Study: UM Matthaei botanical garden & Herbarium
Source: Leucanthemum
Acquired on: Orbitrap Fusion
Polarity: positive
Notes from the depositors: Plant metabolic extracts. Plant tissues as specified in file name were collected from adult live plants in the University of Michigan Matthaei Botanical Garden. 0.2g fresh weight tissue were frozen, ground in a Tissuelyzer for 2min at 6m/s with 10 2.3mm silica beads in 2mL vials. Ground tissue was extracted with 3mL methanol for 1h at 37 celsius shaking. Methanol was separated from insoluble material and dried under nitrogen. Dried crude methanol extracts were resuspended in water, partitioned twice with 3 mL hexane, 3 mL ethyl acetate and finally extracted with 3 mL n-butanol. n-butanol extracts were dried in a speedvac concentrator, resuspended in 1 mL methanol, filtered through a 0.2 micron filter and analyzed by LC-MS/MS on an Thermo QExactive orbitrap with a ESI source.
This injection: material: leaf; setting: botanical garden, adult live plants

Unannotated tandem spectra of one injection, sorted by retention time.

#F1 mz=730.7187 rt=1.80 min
strong (>30%): 122.9245 190.9118 206.8852 274.8727
medium (5-30%): 82.9086 258.8978 290.8465 342.8624 410.8471 600.0693 670.5894

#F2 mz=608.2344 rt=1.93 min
strong (>30%): 446.1799
medium (5-30%): 136.0617 175.0388 191.0701 192.0774 209.0810 250.1077 250.1434 295.0963 355.1152 367.1176 385.1264 446.2395
weak (<5%): 236.0909 547.1821

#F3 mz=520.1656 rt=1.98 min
strong (>30%): 174.0384 369.1155
medium (5-30%): 100.1122 152.1463 179.0340 334.8376 334.8776 346.0943 422.9960
weak (<5%): 82.8684 191.1543

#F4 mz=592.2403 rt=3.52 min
strong (>30%): 412.1751 430.1891 592.2347
medium (5-30%): 141.8644 351.1232 400.1744
weak (<5%): 319.0945 347.7347

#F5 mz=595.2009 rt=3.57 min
strong (>30%): 433.1462 595.1984
medium (5-30%): 206.0552 325.0688 355.0810 379.0799 381.1156 409.0909 427.1039 439.1022 457.1118 481.1130
weak (<5%): 68.9441 76.1003 120.0742 125.8329 205.0464 333.2070 499.1260 521.0857 541.1309

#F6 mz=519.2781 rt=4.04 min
strong (>30%): 519.2770
medium (5-30%): 339.0862 345.1512 357.0950
weak (<5%): 67.9556 94.8959 123.0415 204.0652 205.9903 218.7561 293.0437 299.0615 312.3540 327.0850 357.1317 363.8449

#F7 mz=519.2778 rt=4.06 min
strong (>30%): 519.2771
medium (5-30%): 339.0859 345.1517 357.0962
weak (<5%): 65.9933 71.1048 137.0602 161.0593 163.0755 204.0654 299.0598 309.6809 327.0875 334.7365 334.7763 334.8271 394.8297 396.1339

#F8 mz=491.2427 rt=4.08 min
strong (>30%): 177.0327 205.0469 266.0757
medium (5-30%): 145.0604 267.0839 401.1210 461.1404
weak (<5%): 130.0502

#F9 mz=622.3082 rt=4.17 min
strong (>30%): 136.0618 622.3083
medium (5-30%): 460.2554
weak (<5%): 414.1635 442.2432

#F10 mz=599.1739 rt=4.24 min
strong (>30%): 599.1718
medium (5-30%): 391.0755 405.0911 406.1007 407.1080 421.0887 437.1206 568.1534 569.1601
weak (<5%): 67.0782 134.9962 181.0493 198.1897 205.0764 223.0597 368.4369 419.1578 553.1288

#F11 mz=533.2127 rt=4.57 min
strong (>30%): 439.1934 497.2351 533.2125
medium (5-30%): 277.1404 319.1879 357.1508 423.1985

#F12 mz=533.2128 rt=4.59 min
strong (>30%): 497.2353
medium (5-30%): 319.1881 423.1972 439.1933 533.2095
